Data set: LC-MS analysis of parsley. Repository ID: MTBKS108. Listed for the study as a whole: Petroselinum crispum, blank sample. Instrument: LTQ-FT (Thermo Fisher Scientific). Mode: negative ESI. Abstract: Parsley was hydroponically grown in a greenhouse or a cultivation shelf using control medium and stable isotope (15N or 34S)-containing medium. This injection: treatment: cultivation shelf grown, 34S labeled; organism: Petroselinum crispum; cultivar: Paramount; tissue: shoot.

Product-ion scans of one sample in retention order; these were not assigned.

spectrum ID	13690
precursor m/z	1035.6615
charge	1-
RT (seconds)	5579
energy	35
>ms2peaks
647.4791 56%
750.1784 64%
788.0928 28%
789.4154 44%
837.5339 10%
925.5208 71%
930.1689 45%
954.2786 27%
982.4875 21%
993.6458 100%
1018.0645 12%
$$$$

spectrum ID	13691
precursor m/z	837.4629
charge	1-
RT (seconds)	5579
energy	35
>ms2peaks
307.2770 10%
323.7105 5%
405.3525 34%
478.5074 23%
485.1965 7%
498.3433 6%
507.4734 19%
508.1807 29%
509.1140 16%
542.4726 25%
547.6367 8%
553.1832 43%
559.0431 6%
560.4705 22%
585.2526 7%
619.4136 14%
628.6959 16%
657.4455 10%
667.1583 15%
701.3165 18%
711.4065 34%
725.0943 12%
727.7878 40%
728.6293 7%
731.3132 19%
743.0581 7%
761.4780 21%
764.8149 21%
779.5667 29%
792.3610 39%
793.5663 100%
802.7121 12%
808.7854 12%
820.4516 9%
821.8447 18%
823.8375 60%
$$$$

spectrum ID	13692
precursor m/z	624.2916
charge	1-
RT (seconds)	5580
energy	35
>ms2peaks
197.1708 12%
263.1483 3%
273.7153 10%
293.3419 28%
311.2828 11%
329.0534 8%
331.7963 7%
368.1896 5%
371.3414 13%
399.1257 8%
451.4053 10%
459.2265 13%
480.4722 7%
498.4415 14%
503.8589 13%
507.1129 6%
513.5694 7%
523.3688 10%
540.1445 100%
548.4977 13%
550.4376 4%
552.1550 33%
556.9349 20%
562.0185 10%
563.3546 38%
579.6955 25%
592.4180 14%
596.6574 7%
605.5187 16%
606.2999 59%
607.3248 17%
$$$$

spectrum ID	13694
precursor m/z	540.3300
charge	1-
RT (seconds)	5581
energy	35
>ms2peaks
480.3590 100%
$$$$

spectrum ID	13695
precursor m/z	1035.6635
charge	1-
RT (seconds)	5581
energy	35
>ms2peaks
637.4842 21%
806.1884 19%
858.3040 23%
960.6268 45%
1018.1094 100%
$$$$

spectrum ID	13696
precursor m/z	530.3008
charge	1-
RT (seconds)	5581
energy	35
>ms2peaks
241.8950 4%
306.2288 2%
313.9697 2%
369.2142 1%
382.6505 4%
384.3325 1%
480.4404 100%
487.3990 4%
494.4943 3%
511.8664 4%
513.0058 10%
522.2684 2%
$$$$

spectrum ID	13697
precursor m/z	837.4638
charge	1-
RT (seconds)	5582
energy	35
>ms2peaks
235.1409 10%
259.2929 14%
287.2403 25%
323.2305 44%
324.3139 27%
425.4373 5%
527.4061 13%
529.3708 17%
531.4190 9%
556.2742 14%
560.2789 6%
561.3552 4%
582.0894 5%
610.1533 16%
611.5599 8%
671.3461 18%
689.0873 9%
720.4229 19%
742.9874 6%
756.4070 3%
770.1240 8%
778.6760 25%
790.5032 5%
791.3990 30%
792.5485 86%
820.5262 100%
$$$$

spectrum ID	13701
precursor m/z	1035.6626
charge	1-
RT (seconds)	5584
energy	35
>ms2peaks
364.1632 46%
828.5750 100%
913.7018 20%
974.3855 57%
$$$$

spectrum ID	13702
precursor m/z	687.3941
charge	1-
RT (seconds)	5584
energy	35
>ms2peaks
232.2145 2%
251.1831 19%
267.2187 2%
279.3376 30%
280.3212 28%
281.2336 16%
287.3521 4%
354.2645 3%
356.6965 2%
361.1782 1%
389.4729 4%
397.4434 2%
404.3979 3%
416.2422 3%
424.3349 6%
431.2976 2%
432.8293 5%
451.4359 2%
455.3585 3%
487.2227 4%
583.7068 6%
599.1301 2%
603.0699 3%
623.6279 2%
629.4630 1%
636.4033 4%
641.2036 100%
641.9527 7%
642.9285 8%
643.5495 3%
645.6210 1%
651.0176 3%
655.4822 7%
669.2668 14%
670.9890 2%
$$$$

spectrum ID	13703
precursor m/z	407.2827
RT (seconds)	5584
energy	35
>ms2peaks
329.4078 2%
361.0726 2%
389.3529 100%
$$$$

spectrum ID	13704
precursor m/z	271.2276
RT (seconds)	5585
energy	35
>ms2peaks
123.0965 1%
147.1249 2%
155.1816 1%
157.0535 2%
158.2061 3%
163.1372 2%
165.0474 2%
187.0720 1%
191.2320 2%
195.0887 3%
211.0271 4%
212.1898 1%
225.2370 100%
227.2341 20%
235.2361 9%
244.1796 1%
251.0760 12%
253.2945 100%
255.1990 4%
$$$$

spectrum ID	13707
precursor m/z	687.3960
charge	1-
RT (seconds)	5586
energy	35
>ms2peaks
235.1973 5%
251.1501 18%
255.2025 13%
273.0206 4%
295.3122 3%
299.0998 2%
341.3768 2%
389.2565 2%
407.2708 4%
410.1064 2%
424.3992 3%
432.3882 5%
439.4438 7%
448.3978 9%
451.1873 5%
461.5022 2%
477.3334 2%
487.0621 6%
547.4774 1%
555.6006 2%
563.4095 1%
565.9849 3%
599.7230 2%
601.2823 3%
612.9755 2%
614.8941 6%
623.2668 4%
626.4149 7%
641.1857 100%
641.8597 16%
642.8043 6%
649.2639 2%
651.1559 2%
655.1757 6%
660.8380 2%
669.2259 24%
$$$$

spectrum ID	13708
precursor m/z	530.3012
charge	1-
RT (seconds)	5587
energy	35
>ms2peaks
240.2133 1%
243.0620 3%
270.2313 1%
296.2535 5%
360.3058 5%
381.0450 3%
406.2433 2%
409.3350 4%
414.1825 3%
449.5403 7%
450.3365 7%
479.4004 6%
480.4655 100%
487.5477 2%
491.2384 1%
494.4488 9%
497.5163 4%
512.3036 17%
516.2519 2%
$$$$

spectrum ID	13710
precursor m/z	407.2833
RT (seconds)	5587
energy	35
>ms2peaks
329.3928 2%
343.3152 5%
361.0074 2%
389.3558 100%
$$$$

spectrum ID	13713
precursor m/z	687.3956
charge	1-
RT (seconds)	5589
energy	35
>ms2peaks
251.2846 15%
255.2894 6%
256.3041 11%
279.1991 11%
305.2979 2%
313.3223 2%
343.0585 1%
386.7765 2%
389.1580 3%
391.3188 7%
407.3688 10%
425.2900 1%
449.4562 1%
459.6646 1%
483.5048 1%
486.7576 3%
487.4056 4%
497.5900 2%
503.5775 1%
523.3334 3%
563.5007 3%
584.7162 3%
603.2921 1%
611.2792 4%
612.7935 3%
623.4557 2%
641.1622 100%
643.3557 8%
655.4438 3%
668.8319 9%
669.7150 4%
670.5378 3%
671.2902 2%
$$$$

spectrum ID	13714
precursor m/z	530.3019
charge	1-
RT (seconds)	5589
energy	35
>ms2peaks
301.1624 1%
365.8589 1%
434.4028 1%
480.4361 100%
484.4854 2%
502.4775 1%
$$$$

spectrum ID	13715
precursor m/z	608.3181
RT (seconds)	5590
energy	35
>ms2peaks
250.1630 19%
262.0635 9%
271.9998 59%
278.7684 18%
300.2409 5%
324.7508 6%
327.2689 14%
369.4081 8%
389.3390 7%
411.0475 6%
427.6833 9%
465.2064 5%
467.4643 7%
468.3610 13%
501.5449 9%
523.5677 11%
533.5411 22%
540.4083 43%
546.4270 49%
547.4641 16%
560.9775 19%
566.1454 25%
572.5291 35%
576.3987 5%
581.4927 9%
589.3163 33%
590.2186 38%
590.9454 100%
591.8373 28%
602.3256 24%
$$$$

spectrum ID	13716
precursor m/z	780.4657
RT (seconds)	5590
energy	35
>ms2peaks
279.3200 8%
331.1591 4%
380.9830 1%
443.4387 2%
480.3647 3%
589.2409 4%
617.6794 2%
631.5358 27%
632.4775 2%
633.7771 2%
644.5359 4%
649.3746 6%
661.1871 1%
675.6158 4%
680.1599 2%
701.5267 3%
702.6036 38%
703.7634 2%
704.5460 5%
716.5049 2%
720.4769 94%
734.2387 100%
736.7350 3%
762.7387 9%
$$$$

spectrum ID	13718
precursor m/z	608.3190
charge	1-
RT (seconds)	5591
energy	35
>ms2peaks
249.2219 27%
269.8207 19%
307.3040 27%
314.9739 24%
327.0973 18%
329.3076 9%
386.7778 100%
405.3683 26%
431.2762 23%
438.7593 30%
443.2476 7%
452.1487 12%
489.3082 14%
524.6769 49%
526.3945 15%
540.2394 52%
545.5507 17%
546.2997 30%
547.7690 32%
548.3726 13%
561.4155 12%
562.2352 20%
564.2732 89%
565.3446 34%
566.2219 67%
572.5408 23%
589.6092 46%
590.3303 58%
591.1565 11%
593.4225 30%
$$$$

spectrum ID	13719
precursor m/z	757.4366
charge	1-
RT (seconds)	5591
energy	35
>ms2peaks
266.7881 5%
279.0818 8%
311.1982 4%
329.3912 7%
373.2609 6%
427.5208 6%
445.2641 6%
447.2468 10%
461.4304 10%
484.8835 12%
503.1534 3%
521.0308 14%
523.6081 8%
539.7197 6%
667.9809 4%
679.2943 100%
693.7544 7%
701.7646 12%
704.9329 20%
707.2940 5%
712.7761 6%
721.5685 7%
725.3102 26%
739.3649 21%
742.4796 12%
$$$$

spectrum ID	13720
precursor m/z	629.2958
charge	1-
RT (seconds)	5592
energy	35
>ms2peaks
266.1797 65%
275.1389 27%
279.2574 13%
301.0501 15%
327.3978 18%
334.9479 15%
343.2527 7%
381.1575 13%
421.3680 16%
441.4016 16%
443.8140 11%
466.4330 15%
541.6748 36%
549.1573 24%
551.7740 34%
561.9294 7%
567.8357 13%
569.2269 7%
574.4725 10%
583.3238 26%
584.7327 22%
586.4955 25%
592.3558 7%
601.2590 6%
608.3117 17%
610.9800 53%
611.8846 100%
$$$$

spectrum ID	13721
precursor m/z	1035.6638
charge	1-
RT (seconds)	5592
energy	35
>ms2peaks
460.1751 76%
684.9241 21%
693.3102 100%
728.4083 38%
892.2383 25%
$$$$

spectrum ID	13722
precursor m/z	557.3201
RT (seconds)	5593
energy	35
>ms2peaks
163.0334 3%
184.1849 2%
208.9676 2%
226.9166 6%
243.1404 2%
245.2008 3%
259.2737 5%
300.0457 3%
301.1380 11%
309.8087 3%
340.9485 2%
356.1953 4%
368.3979 3%
387.4658 5%
389.4035 1%
397.3774 3%
401.7850 3%
471.5165 2%
480.4494 66%
489.6958 5%
510.8876 2%
512.0296 2%
513.3425 100%
520.1531 1%
521.5207 5%
529.7875 1%
538.8843 12%
539.5790 2%
$$$$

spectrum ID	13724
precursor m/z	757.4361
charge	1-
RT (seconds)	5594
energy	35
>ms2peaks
289.2294 8%
290.1381 6%
291.2583 4%
315.0712 15%
397.1202 7%
413.4158 3%
427.6630 6%
429.3688 5%
437.8221 3%
445.2023 6%
449.4740 3%
478.4378 13%
518.3490 12%
521.4503 10%
528.6750 5%
577.4402 6%
661.4833 7%
669.3503 8%
673.3336 2%
679.2033 100%
689.4442 4%
702.8005 7%
712.1630 10%
713.7730 16%
715.0727 3%
721.3721 37%
725.5125 14%
739.5020 13%
$$$$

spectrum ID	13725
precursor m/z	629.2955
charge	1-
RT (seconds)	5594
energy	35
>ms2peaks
260.1648 17%
294.1057 27%
297.0549 51%
307.1063 41%
319.0569 66%
321.2559 28%
331.2601 31%
349.2223 26%
353.2625 14%
366.2999 29%
373.2512 54%
380.1392 42%
403.1375 64%
429.2958 52%
448.3356 26%
469.2789 10%
473.2253 20%
476.6548 31%
480.5767 41%
484.3700 18%
495.6785 100%
543.3337 30%
556.5971 45%
569.7042 12%
570.6379 98%
583.3791 31%
593.4228 15%
597.0450 62%
597.7442 22%
611.7845 97%
612.4448 17%
$$$$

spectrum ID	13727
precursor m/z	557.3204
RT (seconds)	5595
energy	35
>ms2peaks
209.0042 2%
227.0602 36%
228.8396 5%
255.1302 2%
287.9725 7%
300.9142 12%
343.3491 26%
371.2822 6%
391.3159 8%
398.4543 5%
435.4875 2%
447.3173 15%
452.8759 12%
473.3734 4%
480.4611 100%
498.5500 5%
509.8886 7%
511.3787 5%
513.1010 96%
513.7767 5%
539.4929 14%
540.5971 4%
$$$$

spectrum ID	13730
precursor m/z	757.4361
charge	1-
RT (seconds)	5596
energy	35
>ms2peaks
275.2500 13%
311.1840 3%
325.1793 8%
329.6516 7%
331.2177 5%
409.4405 1%
413.4794 3%
427.1726 5%
429.2216 5%
432.1619 3%
446.8124 10%
449.4465 4%
463.3468 6%
464.3378 4%
467.2980 14%
483.4916 3%
577.4890 3%
590.1733 5%
591.3414 3%
649.2060 5%
658.3481 12%
675.4698 2%
679.2257 100%
697.1234 3%
709.5030 5%
710.9444 4%
713.3362 4%
725.6320 3%
737.0283 10%
739.2352 9%
753.7170 5%
$$$$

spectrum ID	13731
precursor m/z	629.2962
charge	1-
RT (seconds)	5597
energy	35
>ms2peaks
211.0686 9%
277.2740 4%
285.1681 4%
342.9735 6%
428.3461 7%
444.3658 26%
445.4160 5%
473.4651 7%
476.4091 24%
480.6898 4%
482.6526 7%
491.4125 12%
525.3060 16%
528.8562 4%
537.1925 6%
543.0564 20%
554.5382 9%
555.4206 13%
556.5859 7%
560.6695 20%
565.4952 7%
570.4339 22%
571.5621 23%
582.7073 7%
583.5820 5%
585.5605 34%
593.2219 16%
597.3738 27%
600.8323 25%
611.7285 100%
$$$$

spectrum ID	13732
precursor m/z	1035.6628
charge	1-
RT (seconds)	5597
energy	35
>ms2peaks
685.8945 74%
686.8420 60%
785.2135 22%
958.4570 52%
977.3057 100%
1019.1660 38%
1019.9778 51%
$$$$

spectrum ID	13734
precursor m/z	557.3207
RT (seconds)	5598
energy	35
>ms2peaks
167.1767 19%
227.1490 8%
244.9859 3%
255.2070 6%
270.8794 6%
301.2215 2%
301.8615 3%
319.0450 5%
349.0721 2%
355.3264 4%
369.1946 3%
384.8655 3%
391.3815 2%
406.7867 2%
423.3623 9%
455.0861 2%
471.5179 6%
472.9941 4%
474.9471 2%
480.4031 65%
486.1392 2%
495.4846 11%
497.5735 6%
507.6081 4%
513.3141 100%
515.7458 4%
521.4552 4%
539.3319 19%
552.8762 2%
$$$$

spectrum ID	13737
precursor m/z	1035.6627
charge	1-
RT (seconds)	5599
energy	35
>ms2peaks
618.6283 100%
849.3975 43%
993.5778 18%
1019.3989 97%
$$$$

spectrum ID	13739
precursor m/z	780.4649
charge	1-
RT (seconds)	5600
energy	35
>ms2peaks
285.0677 7%
331.0165 6%
416.7884 3%
443.3882 3%
449.6692 2%
451.2983 3%
480.3602 2%
481.4810 1%
483.4440 2%
486.2442 2%
504.5428 1%
547.5109 4%
554.6550 2%
578.5089 3%
631.3506 28%
633.5379 5%
644.7589 9%
657.4731 1%
692.3758 2%
702.3898 25%
703.4829 2%
705.6982 9%
716.4316 4%
720.4474 66%
721.6384 3%
733.5562 9%
734.2516 100%
744.2370 6%
747.9817 3%
762.7014 19%
763.3032 1%
$$$$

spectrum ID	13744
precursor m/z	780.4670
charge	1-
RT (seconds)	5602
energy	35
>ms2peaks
284.8640 4%
291.6975 2%
303.1207 1%
319.0929 2%
415.4103 6%
425.0414 2%
455.1276 2%
478.8279 1%
492.2711 3%
500.4445 1%
504.8438 2%
615.4357 1%
631.5048 21%
633.5270 11%
644.3586 9%
675.4941 10%
702.7337 11%
704.6780 10%
712.2469 3%
718.2267 3%
720.4167 67%
734.2104 100%
736.4896 2%
761.7631 12%
762.5961 13%
763.7302 2%
$$$$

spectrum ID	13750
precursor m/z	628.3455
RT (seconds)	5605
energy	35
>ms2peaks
197.0766 12%
270.9952 17%
305.3121 15%
310.0478 86%
337.2847 11%
351.3693 26%
355.0345 8%
382.1779 56%
394.2861 13%
397.1541 21%
408.1742 21%
424.3844 27%
437.2521 100%
442.3029 17%
479.5178 15%
480.6788 14%
483.0295 20%
511.4360 31%
544.1702 83%
550.5301 23%
571.9692 8%
582.1595 54%
584.4811 88%
586.4547 16%
611.8826 48%
$$$$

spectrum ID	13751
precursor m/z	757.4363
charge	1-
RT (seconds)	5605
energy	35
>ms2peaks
249.3068 14%
252.1008 6%
364.1394 18%
427.4815 35%
448.2930 18%
466.2888 18%
467.4749 6%
491.1416 7%
502.0895 9%
503.3573 30%
563.3448 22%
575.5321 29%
612.4120 8%
647.5916 6%
669.2084 10%
674.2687 27%
679.6943 21%
680.5176 41%
683.5519 8%
685.5657 8%
688.3625 17%
704.6280 9%
706.1144 41%
712.7256 100%
713.4707 34%
722.2425 43%
726.3779 33%
740.6657 18%
$$$$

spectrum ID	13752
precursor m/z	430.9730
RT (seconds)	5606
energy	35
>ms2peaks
144.9725 100%
152.8416 9%
163.0454 15%
168.9599 54%
175.1751 2%
230.9964 47%
243.2777 5%
249.1976 5%
267.2866 8%
269.0016 18%
270.0435 3%
276.1984 3%
279.2809 3%
280.9917 67%
282.0190 6%
283.0504 3%
284.9948 4%
287.2697 5%
323.2967 5%
337.1311 3%
341.3448 23%
343.2717 4%
356.4247 3%
363.1275 8%
374.4175 7%
383.3617 2%
385.4232 21%
386.1956 6%
397.2891 12%
399.2036 8%
411.2749 8%
412.8607 27%
413.6696 25%
416.3896 1%
$$$$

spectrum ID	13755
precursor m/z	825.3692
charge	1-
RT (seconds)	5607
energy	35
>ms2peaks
269.1197 100%
279.2166 2%
281.1787 2%
311.1372 5%
330.1640 1%
350.9067 1%
383.2939 2%
443.2320 6%
480.3192 6%
495.3069 2%
509.5975 3%
545.2758 12%
563.3500 40%
633.4608 1%
675.5009 6%
676.8170 2%
693.4210 36%
694.1719 2%
740.7682 1%
760.8291 4%
763.7610 3%
764.5742 24%
765.6509 3%
778.1812 2%
779.8007 2%
781.5463 1%
793.4313 1%
799.7178 3%
806.6821 1%
$$$$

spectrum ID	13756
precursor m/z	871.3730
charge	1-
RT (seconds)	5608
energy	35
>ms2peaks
299.0309 48%
351.1238 21%
368.3245 10%
374.3877 14%
379.2028 31%
448.4121 40%
479.1649 69%
538.9821 11%
541.4862 27%
561.4140 50%
563.3168 59%
632.3495 53%
657.4937 69%
669.5364 72%
682.2102 31%
723.1446 28%
727.2416 25%
766.2964 81%
770.5511 11%
774.9495 39%
794.9762 98%
797.5688 47%
799.7007 28%
824.2186 12%
827.6911 84%
834.8682 29%
838.9846 24%
852.7027 77%
853.5430 100%
$$$$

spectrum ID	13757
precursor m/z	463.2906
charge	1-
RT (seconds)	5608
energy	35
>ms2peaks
191.1882 1%
209.0328 6%
210.0447 2%
219.0715 2%
225.1048 4%
251.0523 2%
255.2400 13%
255.9742 1%
295.2883 5%
297.0511 2%
327.0135 3%
334.9698 4%
345.0760 6%
349.7354 1%
355.9644 6%
357.1308 4%
371.6673 1%
372.3405 6%
375.8630 1%
378.9651 2%
380.2233 2%
386.9888 1%
399.2198 2%
416.4859 11%
417.2051 11%
418.1947 1%
419.2280 9%
425.6595 3%
427.4984 2%
431.7928 3%
442.9963 1%
445.4139 84%
447.1612 100%
448.3102 42%
455.1674 1%
457.2860 2%
$$$$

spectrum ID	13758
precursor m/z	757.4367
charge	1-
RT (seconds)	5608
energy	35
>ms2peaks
278.2740 9%
317.0364 16%
347.3052 14%
367.2568 15%
380.1292 12%
428.4504 28%
447.3936 13%
462.4088 5%
478.5001 27%
480.4272 37%
501.5945 47%
523.3810 21%
543.2649 24%
591.4235 10%
607.7457 25%
656.3066 30%
673.0410 16%
674.3798 6%
680.2307 100%
681.4193 5%
698.6837 31%
704.3380 53%
708.4358 10%
711.2858 10%
712.7116 68%
726.7642 8%
734.1345 9%
739.9070 50%
740.6691 29%
$$$$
